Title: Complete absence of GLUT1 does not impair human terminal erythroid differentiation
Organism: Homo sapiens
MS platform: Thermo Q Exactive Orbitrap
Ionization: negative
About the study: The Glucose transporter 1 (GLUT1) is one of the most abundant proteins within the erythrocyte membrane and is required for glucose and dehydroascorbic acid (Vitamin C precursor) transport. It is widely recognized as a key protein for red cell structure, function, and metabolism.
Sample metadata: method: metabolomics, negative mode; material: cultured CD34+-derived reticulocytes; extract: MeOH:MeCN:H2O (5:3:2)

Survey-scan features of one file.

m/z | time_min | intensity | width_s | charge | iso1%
212.9779 | 1.20 | 1.8e3 | 4 | - | -
140.9847 | 1.20 | 1.7e3 | 5 | - | -
163.0389 | 1.20 | 1.6e3 | 17 | - | -
161.0345 | 1.20 | 1.6e3 | 7 | - | -
91.0279 | 1.20 | 1.4e3 | 8 | - | -
278.9290 | 1.20 | 1.4e3 | 7 | - | -
196.8682 | 1.20 | 1.4e3 | 8 | - | -
137.0230 | 1.21 | 9.0e3 | 3 | - | -
111.0073 | 1.21 | 2.9e3 | 33 | - | -
307.1121 | 1.21 | 1.9e3 | 6 | - | -
198.9615 | 1.21 | 1.7e3 | 3 | - | -
118.9294 | 1.22 | 4.1e3 | 4 | - | -
108.9003 | 1.22 | 2.9e3 | 3 | - | -
340.8881 | 1.22 | 1.6e3 | 6 | - | -
237.8707 | 1.22 | 3.0e3 | 24 | - | -
424.8286 | 1.22 | 1.4e3 | 8 | - | -
282.9148 | 1.22 | 1.1e3 | 5 | - | -
684.1729 | 1.23 | 1.8e3 | 16 | - | -
177.9848 | 1.23 | 1.6e3 | 4 | - | -
201.1125 | 1.23 | 1.4e3 | 5 | - | -
180.9571 | 1.23 | 1.3e3 | 5 | - | -
731.1779 | 1.24 | 1.3e3 | 5 | - | -
382.8180 | 1.25 | 1.5e3 | 11 | - | -
137.0230 | 1.26 | 1.5e4 | 3 | - | -
101.0592 | 1.26 | 5.6e3 | 17 | - | -
150.9460 | 1.26 | 4.0e3 | 48 | - | -
132.9447 | 1.26 | 2.6e3 | 2 | - | -
82.0282 | 1.26 | 2.1e3 | 26 | - | -
210.9577 | 1.26 | 2.0e3 | 3 | - | -
115.0022 | 1.26 | 1.9e3 | 4 | - | -
180.9651 | 1.26 | 1.8e3 | 11 | - | -
224.9002 | 1.26 | 1.3e3 | 5 | - | -
445.0846 | 1.27 | 1.9e3 | 10 | - | -
85.0027 | 1.27 | 1.7e3 | 38 | - | -
68.0126 | 1.28 | 5.8e3 | 26 | - | -
120.8954 | 1.28 | 1.2e3 | 5 | - | -
118.9294 | 1.28 | 3.3e3 | 11 | - | -
74.9917 | 1.28 | 2.6e3 | 8 | - | -
127.0499 | 1.28 | 1.8e3 | 5 | - | -
266.8841 | 1.28 | 1.6e3 | 13 | - | -
256.9196 | 1.28 | 1.2e3 | 5 | - | -
115.9192 | 1.29 | 2.1e4 | 35 | - | -
137.0230 | 1.29 | 1.7e4 | 4 | - | -
114.9326 | 1.29 | 1.4e4 | 16 | - | -
132.9450 | 1.29 | 2.9e3 | 5 | - | -
125.0342 | 1.29 | 2.0e3 | 27 | - | -
239.8709 | 1.29 | 1.9e3 | 27 | - | -
96.9760 | 1.29 | 1.9e3 | 21 | - | -
304.9641 | 1.29 | 1.7e3 | 5 | - | -
87.0436 | 1.29 | 1.6e3 | 8 | - | -
144.9740 | 1.29 | 1.4e3 | 6 | - | -
358.8568 | 1.29 | 1.4e3 | 4 | - | -
84.9891 | 1.30 | 3.2e4 | 20 | - | -
162.9332 | 1.30 | 3.8e3 | 7 | - | -
108.9003 | 1.30 | 2.7e3 | 5 | - | -
112.0389 | 1.30 | 2.3e3 | 22 | - | -
377.0037 | 1.30 | 1.6e3 | 19 | - | -
125.0593 | 1.30 | 1.3e3 | 8 | - | -
212.9861 | 1.30 | 1.2e3 | 5 | - | -
152.9699 | 1.31 | 1.4e3 | 3 | - | -
113.0593 | 1.31 | 1.3e3 | 4 | - | -
227.1647 | 1.31 | 1.2e3 | 7 | - | -
164.8943 | 1.32 | 6.2e3 | 50 | - | -
236.8870 | 1.32 | 2.0e3 | 34 | - | -
180.8586 | 1.32 | 1.7e3 | 4 | - | -
241.0623 | 1.32 | 1.3e3 | 4 | - | -
160.8915 | 1.33 | 1.0e4 | 51 | - | -
667.1411 | 1.33 | 2.5e3 | 6 | - | -
803.1056 | 1.33 | 2.5e3 | 15 | - | -
176.9349 | 1.33 | 2.4e3 | 32 | - | -
228.0297 | 1.33 | 2.0e3 | 26 | - | -
134.0234 | 1.33 | 1.9e3 | 4 | - | -
522.0829 | 1.33 | 1.9e3 | 6 | - | -
641.1264 | 1.33 | 1.9e3 | 11 | - | -
213.0551 | 1.33 | 1.8e3 | 9 | - | -
149.0596 | 1.33 | 1.8e3 | 5 | - | -
181.0708 | 1.33 | 1.6e3 | 6 | - | -
197.0035 | 1.33 | 1.6e3 | 6 | - | -
208.0607 | 1.33 | 1.4e3 | 5 | - | -
120.9534 | 1.33 | 1.4e3 | 9 | - | -
133.0129 | 1.33 | 1.1e3 | 6 | - | -
640.1280 | 1.34 | 2.6e3 | 8 | - | -
234.9807 | 1.34 | 1.5e3 | 4 | - | -
131.0812 | 1.34 | 1.3e3 | 9 | - | -
116.0702 | 1.34 | 1.2e3 | 7 | - | -
194.8824 | 1.34 | 1.2e3 | 9 | - | -
186.1126 | 1.34 | 1.1e3 | 4 | - | -
132.9804 | 1.34 | 7.0e3 | 9 | - | -
270.9424 | 1.34 | 2.2e3 | 27 | - | -
134.9590 | 1.34 | 1.7e3 | 5 | - | -
370.8776 | 1.34 | 1.2e3 | 4 | - | -
656.1593 | 1.35 | 1.9e3 | 9 | - | -
198.9702 | 1.35 | 1.5e3 | 9 | - | -
354.9037 | 1.35 | 1.3e3 | 6 | - | -
108.9003 | 1.36 | 2.0e3 | 8 | - | -
182.9877 | 1.36 | 1.5e3 | 4 | - | -
174.9459 | 1.37 | 1.8e3 | 5 | - | -
178.8873 | 1.37 | 1.3e3 | 14 | - | -
184.9370 | 1.37 | 1.2e3 | 5 | - | -
228.9313 | 1.38 | 4.1e3 | 30 | - | -
156.9420 | 1.38 | 2.5e3 | 26 | - | -
93.0330 | 1.38 | 2.0e3 | 10 | - | -
164.9621 | 1.38 | 1.8e3 | 6 | - | -
130.0576 | 1.38 | 1.5e3 | 9 | - | -
111.0436 | 1.38 | 1.4e3 | 4 | - | -
198.9615 | 1.38 | 1.3e3 | 4 | - | -
224.9733 | 1.38 | 1.2e3 | 4 | - | -
137.0230 | 1.39 | 2.1e4 | 4 | 1 | 7
184.9492 | 1.39 | 1.6e3 | 14 | - | -
234.8717 | 1.40 | 3.2e3 | 34 | - | -
671.0992 | 1.40 | 1.7e3 | 19 | - | -
278.9027 | 1.40 | 1.4e3 | 7 | - | -
182.9222 | 1.40 | 3.2e3 | 4 | - | -
192.9570 | 1.40 | 2.5e3 | 32 | - | -
177.8590 | 1.40 | 1.5e3 | 4 | - | -
527.9701 | 1.40 | 1.2e3 | 5 | - | -
204.9653 | 1.40 | 1.1e3 | 4 | - | -
192.9639 | 1.41 | 2.4e3 | 21 | - | -
150.8883 | 1.42 | 1.5e4 | 3 | - | -
178.9019 | 1.42 | 3.5e3 | 15 | - | -
200.9685 | 1.42 | 1.8e3 | 4 | - | -
523.0799 | 1.42 | 1.7e3 | 5 | - | -
142.0189 | 1.42 | 1.6e3 | 5 | - | -
196.8681 | 1.42 | 1.5e3 | 7 | - | -
731.1764 | 1.42 | 1.5e3 | 5 | - | -
159.9809 | 1.42 | 1.4e3 | 6 | - | -
156.9979 | 1.42 | 1.4e3 | 5 | - | -
147.9633 | 1.42 | 1.3e3 | 8 | - | -
132.9804 | 1.43 | 7.5e3 | 5 | - | -
118.9254 | 1.43 | 4.1e3 | 5 | - | -
74.9920 | 1.43 | 3.8e3 | 9 | - | -
94.0283 | 1.43 | 2.6e3 | 19 | - | -
220.9130 | 1.43 | 2.2e3 | 27 | - | -
667.1415 | 1.43 | 2.0e3 | 5 | 1 | 64
83.0486 | 1.43 | 1.7e3 | 8 | - | -
191.1068 | 1.43 | 1.6e3 | 12 | - | -
199.0968 | 1.43 | 1.4e3 | 3 | - | -
144.0734 | 1.43 | 1.4e3 | 3 | - | -
200.8886 | 1.43 | 1.3e3 | 5 | - | -
163.9512 | 1.43 | 1.3e3 | 9 | - | -
138.8887 | 1.43 | 1.3e3 | 6 | - | -
256.9196 | 1.43 | 1.1e3 | 6 | - | -
192.0657 | 1.44 | 3.0e3 | 10 | - | -
82.0394 | 1.44 | 2.7e3 | 45 | - | -
108.0440 | 1.44 | 1.9e3 | 19 | - | -
92.9277 | 1.44 | 1.5e3 | 8 | - | -
95.9842 | 1.44 | 1.3e3 | 11 | - | -
157.0494 | 1.44 | 1.3e3 | 8 | - | -
236.8700 | 1.45 | 2.1e3 | 10 | - | -
178.9716 | 1.45 | 1.6e3 | 6 | - | -
161.0992 | 1.45 | 1.4e3 | 14 | - | -
377.0036 | 1.45 | 2.0e3 | 10 | - | -
203.0222 | 1.45 | 1.5e3 | 9 | - | -
120.9534 | 1.45 | 1.2e3 | 5 | - | -
184.0475 | 1.46 | 2.4e3 | 26 | - | -
246.9809 | 1.46 | 2.3e3 | 48 | - | -
284.2674 | 1.46 | 2.1e3 | 15 | - | -
581.1399 | 1.46 | 1.8e3 | 9 | - | -
224.0317 | 1.46 | 1.7e3 | 6 | - | -
177.9849 | 1.46 | 1.5e3 | 4 | - | -
134.0234 | 1.46 | 1.4e3 | 6 | - | -
162.8923 | 1.47 | 1.6e4 | 53 | - | -
162.9589 | 1.47 | 1.0e4 | 41 | - | -
161.8929 | 1.47 | 6.4e3 | 47 | - | -
158.8919 | 1.47 | 6.0e3 | 53 | - | -
120.8953 | 1.47 | 1.8e3 | 16 | - | -
108.9224 | 1.47 | 1.7e3 | 12 | - | -
108.9003 | 1.47 | 1.6e3 | 5 | - | -
149.9357 | 1.47 | 1.6e3 | 3 | - | -
147.0267 | 1.47 | 1.5e3 | 8 | - | -
87.0435 | 1.47 | 1.5e3 | 6 | - | -
116.0702 | 1.47 | 1.4e3 | 7 | - | -
125.0958 | 1.47 | 1.4e3 | 4 | - | -
222.8848 | 1.47 | 1.2e3 | 4 | - | -
134.9717 | 1.48 | 6.9e3 | 31 | - | -
118.9406 | 1.48 | 1.3e3 | 4 | - | -
180.8585 | 1.50 | 2.5e3 | 12 | - | -
187.1330 | 1.50 | 1.6e3 | 5 | - | -
131.0156 | 1.50 | 1.1e3 | 3 | - | -
132.9804 | 1.51 | 6.9e3 | 4 | - | -
118.9313 | 1.51 | 2.0e3 | 3 | - | -
244.8745 | 1.51 | 1.8e3 | 3 | - | -
114.0546 | 1.51 | 1.6e3 | 8 | - | -
194.9808 | 1.51 | 1.4e3 | 18 | - | -
111.0437 | 1.51 | 1.1e3 | 7 | - | -
214.8961 | 1.51 | 1.1e3 | 4 | - | -
198.9533 | 1.51 | 1.6e3 | 7 | - | -
196.9426 | 1.51 | 1.5e3 | 10 | - | -
200.8801 | 1.51 | 1.4e3 | 8 | - | -
96.9585 | 1.52 | 9.4e3 | 24 | - | -
204.9698 | 1.52 | 7.5e3 | 48 | - | -
256.9266 | 1.52 | 3.2e3 | 13 | - | -
208.0608 | 1.52 | 2.7e3 | 5 | - | -
181.0084 | 1.52 | 2.4e3 | 16 | - | -
216.0541 | 1.52 | 2.4e3 | 9 | - | -
172.0222 | 1.52 | 1.8e3 | 26 | - | -
241.0622 | 1.52 | 1.8e3 | 8 | - | -
230.0453 | 1.52 | 1.7e3 | 4 | - | -
150.9369 | 1.52 | 1.6e3 | 10 | - | -
108.9000 | 1.52 | 1.5e3 | 3 | - | -
149.0232 | 1.52 | 1.5e3 | 6 | - | -
200.9685 | 1.52 | 1.3e3 | 5 | - | -
180.9390 | 1.52 | 1.3e3 | 7 | - | -
141.0696 | 1.52 | 1.3e3 | 11 | - | -
134.9382 | 1.52 | 1.1e3 | 5 | - | -
210.9208 | 1.53 | 2.4e3 | 14 | - | -
224.0318 | 1.53 | 2.1e3 | 6 | - | -
316.8899 | 1.53 | 1.6e3 | 6 | - | -
449.0431 | 1.54 | 2.0e3 | 10 | - | -
240.9450 | 1.54 | 1.9e3 | 7 | - | -
164.9622 | 1.54 | 1.7e3 | 8 | - | -
222.9145 | 1.55 | 1.2e3 | 7 | - | -
236.9918 | 1.56 | 2.9e3 | 11 | - | -
224.9379 | 1.56 | 2.1e3 | 13 | - | -
190.8875 | 1.56 | 1.6e3 | 7 | - | -
181.0708 | 1.56 | 1.5e3 | 8 | - | -
150.9613 | 1.56 | 1.5e3 | 10 | - | -
177.9848 | 1.56 | 1.4e3 | 4 | - | -
152.9147 | 1.56 | 1.3e3 | 5 | - | -
212.8425 | 1.56 | 1.3e3 | 4 | - | -
206.9485 | 1.56 | 1.2e3 | 5 | - | -
194.9049 | 1.57 | 2.7e4 | 38 | - | -
160.9755 | 1.57 | 2.4e4 | 44 | - | -
222.9760 | 1.57 | 7.0e3 | 19 | - | -
196.9050 | 1.57 | 4.0e3 | 4 | - | -
238.8697 | 1.57 | 3.9e3 | 21 | - | -
168.9097 | 1.57 | 2.7e3 | 6 | - | -
173.9565 | 1.57 | 2.1e3 | 13 | - | -
108.9360 | 1.57 | 2.0e3 | 20 | - | -
192.9105 | 1.57 | 1.7e3 | 40 | - | -
238.9537 | 1.57 | 1.6e3 | 21 | - | -
180.9571 | 1.57 | 1.6e3 | 5 | - | -
228.2045 | 1.57 | 1.6e3 | 5 | - | -
274.9319 | 1.57 | 1.5e3 | 7 | - | -
212.8487 | 1.57 | 1.4e3 | 5 | - | -
113.0593 | 1.57 | 1.3e3 | 3 | - | -
97.0391 | 1.57 | 1.3e3 | 6 | - | -
156.9538 | 1.57 | 1.3e3 | 5 | - | -
196.9348 | 1.57 | 1.2e3 | 5 | - | -
241.0385 | 1.57 | 1.2e3 | 5 | - | -
136.8903 | 1.57 | 4.1e4 | 26 | - | -
202.9866 | 1.57 | 3.1e4 | 46 | 1 | 6
187.0088 | 1.57 | 2.5e4 | 30 | - | -
217.0023 | 1.57 | 1.2e4 | 30 | - | -
201.0247 | 1.57 | 1.1e4 | 16 | - | -
159.0137 | 1.57 | 7.9e3 | 27 | - | -
90.9698 | 1.57 | 7.5e3 | 25 | - | -
259.0731 | 1.57 | 4.4e3 | 6 | - | -
95.9786 | 1.57 | 3.5e3 | 12 | - | -
236.9708 | 1.57 | 3.1e3 | 17 | - | -
180.9651 | 1.57 | 3.1e3 | 9 | - | -
96.9759 | 1.57 | 2.2e3 | 13 | - | -
305.0787 | 1.57 | 2.0e3 | 6 | - | -
238.0944 | 1.57 | 2.0e3 | 9 | - | -
246.8977 | 1.57 | 1.9e3 | 8 | - | -
196.8683 | 1.57 | 1.8e3 | 5 | - | -
236.8610 | 1.57 | 1.8e3 | 5 | - | -
125.0342 | 1.57 | 1.7e3 | 13 | - | -
108.9004 | 1.57 | 1.6e3 | 6 | - | -
242.9793 | 1.57 | 1.5e3 | 17 | - | -
272.8608 | 1.57 | 1.5e3 | 3 | - | -
144.1099 | 1.57 | 1.4e3 | 3 | - | -
212.9323 | 1.57 | 1.1e3 | 5 | - | -
132.9804 | 1.58 | 9.9e3 | 8 | - | -
159.8927 | 1.58 | 9.8e3 | 53 | - | -
132.8988 | 1.58 | 7.7e3 | 25 | - | -
137.8905 | 1.58 | 5.3e3 | 16 | - | -
176.9490 | 1.58 | 3.9e3 | 22 | - | -
74.9922 | 1.58 | 3.5e3 | 13 | - | -
154.8832 | 1.58 | 2.2e3 | 5 | - | -
108.9224 | 1.58 | 1.8e3 | 7 | - | -
210.9306 | 1.58 | 1.3e3 | 6 | - | -
232.8689 | 1.58 | 1.3e3 | 4 | - | -
154.0610 | 1.58 | 1.3e3 | 5 | - | -
184.9371 | 1.58 | 1.2e3 | 4 | - | -
135.8934 | 1.59 | 1.5e4 | 26 | - | -
118.9648 | 1.59 | 1.0e4 | 33 | - | -
118.9254 | 1.59 | 6.0e3 | 8 | - | -
241.2168 | 1.59 | 2.3e3 | 14 | - | -
597.0989 | 1.59 | 2.1e3 | 41 | - | -
747.1364 | 1.59 | 1.9e3 | 24 | - | -
803.1055 | 1.59 | 1.7e3 | 9 | - | -
166.9232 | 1.59 | 1.7e3 | 7 | - | -
266.9411 | 1.59 | 1.6e3 | 15 | - | -
426.0220 | 1.59 | 1.4e3 | 5 | - | -
115.0022 | 1.59 | 1.4e3 | 8 | - | -
130.9563 | 1.59 | 1.3e3 | 5 | - | -
640.1281 | 1.60 | 1.7e3 | 5 | - | -
177.9669 | 1.60 | 1.3e3 | 4 | - | -
220.9181 | 1.60 | 1.3e3 | 3 | - | -
817.1571 | 1.60 | 1.2e3 | 5 | - | -
274.9162 | 1.61 | 2.3e3 | 8 | - | -
89.9241 | 1.62 | 3.9e3 | 15 | - | -
258.9422 | 1.62 | 2.2e3 | 7 | - | -
126.9036 | 1.62 | 1.7e3 | 6 | - | -
117.0029 | 1.63 | 5.3e3 | 28 | - | -
222.9362 | 1.63 | 2.3e3 | 25 | - | -
131.0336 | 1.63 | 2.1e3 | 15 | - | -
184.9491 | 1.63 | 2.1e3 | 13 | - | -
270.9748 | 1.63 | 1.9e3 | 11 | - | -
290.8901 | 1.63 | 1.1e3 | 4 | - | -
234.9754 | 1.63 | 8.1e3 | 18 | - | -
132.9221 | 1.63 | 4.5e3 | 7 | - | -
152.8853 | 1.63 | 4.1e3 | 8 | - | -
176.9693 | 1.63 | 3.5e3 | 11 | - | -
92.0238 | 1.63 | 2.7e3 | 8 | - | -
162.9387 | 1.63 | 2.4e3 | 13 | - | -
254.9970 | 1.63 | 2.2e3 | 40 | - | -
91.0278 | 1.63 | 2.1e3 | 18 | - | -
210.9578 | 1.63 | 2.0e3 | 18 | - | -
445.0847 | 1.63 | 1.7e3 | 4 | - | -
141.0179 | 1.63 | 1.7e3 | 14 | - | -
234.9807 | 1.63 | 1.7e3 | 6 | - | -
109.0280 | 1.63 | 1.4e3 | 5 | - | -
121.9141 | 1.63 | 1.3e3 | 4 | - | -
275.0473 | 1.63 | 1.2e3 | 5 | - | -
104.9844 | 1.63 | 1.1e3 | 4 | - | -
242.9107 | 1.63 | 1.1e3 | 4 | - | -
146.9599 | 1.64 | 3.4e4 | 47 | - | -
144.9980 | 1.64 | 1.8e4 | 40 | 1 | 15
118.9648 | 1.64 | 9.8e3 | 3 | - | -
102.9872 | 1.64 | 5.3e3 | 26 | - | -
118.8983 | 1.64 | 4.4e3 | 7 | - | -
106.9269 | 1.64 | 4.1e3 | 16 | - | -
143.9901 | 1.64 | 3.7e3 | 8 | - | -
110.0232 | 1.64 | 3.3e3 | 7 | - | -
222.9549 | 1.64 | 2.3e3 | 11 | - | -
261.0254 | 1.64 | 2.2e3 | 8 | - | -
113.0341 | 1.64 | 2.2e3 | 11 | - | -
118.9293 | 1.64 | 2.1e3 | 14 | - | -
99.0184 | 1.64 | 2.0e3 | 3 | - | -
120.9225 | 1.64 | 1.9e3 | 8 | - | -
231.0213 | 1.64 | 1.8e3 | 26 | - | -
163.0601 | 1.64 | 1.7e3 | 12 | - | -
248.9601 | 1.64 | 1.6e3 | 5 | - | -
135.9195 | 1.64 | 1.5e3 | 5 | - | -
508.1213 | 1.64 | 1.5e3 | 10 | - | -
209.9607 | 1.64 | 1.4e3 | 9 | - | -
212.9859 | 1.65 | 1.8e3 | 6 | - | -
125.0230 | 1.65 | 1.7e3 | 16 | - | -
120.9534 | 1.65 | 1.6e3 | 7 | - | -
159.9809 | 1.65 | 1.5e3 | 10 | - | -
111.0436 | 1.65 | 1.3e3 | 4 | - | -
130.0496 | 1.66 | 2.0e3 | 35 | - | -
148.9377 | 1.66 | 1.9e3 | 4 | - | -
220.9646 | 1.66 | 1.8e3 | 8 | - | -
191.9453 | 1.67 | 1.9e3 | 5 | - | -
298.0467 | 1.67 | 1.3e3 | 3 | - | -
305.1971 | 1.67 | 1.3e3 | 4 | - | -
381.1067 | 1.68 | 1.0e4 | 2 | - | -
667.1413 | 1.68 | 2.0e3 | 10 | - | -
283.0488 | 1.68 | 4.7e4 | 2 | - | -
217.1074 | 1.68 | 1.2e4 | 2 | - | -
685.2008 | 1.68 | 1.0e4 | 2 | - | -
116.0338 | 1.68 | 9.8e3 | 2 | - | -
74.0231 | 1.68 | 9.3e3 | 3 | - | -
109.0392 | 1.68 | 7.3e3 | 20 | - | -
72.0075 | 1.68 | 6.1e3 | 22 | - | -
68.9941 | 1.68 | 4.1e3 | 19 | - | -
197.0811 | 1.68 | 3.7e3 | 6 | - | -
87.0436 | 1.68 | 2.4e3 | 6 | - | -
141.0544 | 1.68 | 2.0e3 | 8 | - | -
186.0631 | 1.68 | 1.9e3 | 13 | - | -
238.0716 | 1.69 | 5.0e4 | 2 | - | -
157.0858 | 1.69 | 4.6e4 | 18 | - | -
135.0438 | 1.69 | 3.3e4 | 3 | - | -
187.0966 | 1.69 | 3.2e4 | 2 | - | -
227.0920 | 1.69 | 1.9e4 | 3 | - | -
317.1143 | 1.69 | 1.3e4 | 2 | - | -
145.0857 | 1.69 | 1.1e4 | 15 | - | -
106.0395 | 1.69 | 8.5e3 | 5 | - | -
165.0182 | 1.69 | 7.9e3 | 4 | - | -
215.0918 | 1.69 | 6.3e3 | 4 | - | -
213.0764 | 1.69 | 2.0e3 | 3 | - | -
83.0486 | 1.69 | 1.8e3 | 5 | - | -
231.1233 | 1.70 | 3.7e4 | 2 | - | -
306.0764 | 1.70 | 3.7e4 | 4 | - | -
215.1282 | 1.70 | 2.4e4 | 3 | - | -
183.1017 | 1.70 | 1.9e4 | 4 | - | -
243.1235 | 1.70 | 7.1e3 | 5 | - | -
510.1877 | 1.70 | 7.0e3 | 2 | - | -
287.1498 | 1.70 | 5.6e3 | 4 | - | -
189.1123 | 1.70 | 5.2e3 | 3 | - | -
259.1184 | 1.70 | 2.9e3 | 4 | - | -
150.0007 | 1.70 | 2.4e3 | 16 | - | -
375.0306 | 1.71 | 5.7e4 | 2 | - | -
183.0037 | 1.71 | 4.2e4 | 2 | - | -
391.0048 | 1.71 | 2.6e4 | 2 | - | -
159.1015 | 1.71 | 2.3e4 | 4 | - | -
160.9379 | 1.71 | 1.8e4 | 26 | - | -
255.1137 | 1.71 | 1.4e4 | 2 | - | -
166.0498 | 1.71 | 1.2e4 | 3 | - | -
213.1126 | 1.71 | 1.1e4 | 4 | - | -
229.1343 | 1.71 | 1.0e4 | 2 | - | -
237.1126 | 1.71 | 7.8e3 | 3 | - | -
101.0592 | 1.71 | 6.1e3 | 12 | - | -
181.0860 | 1.71 | 4.8e3 | 4 | - | -
241.1072 | 1.71 | 4.1e3 | 6 | - | -
255.0874 | 1.71 | 3.6e3 | 3 | - | -
328.0585 | 1.71 | 3.4e3 | 4 | - | -
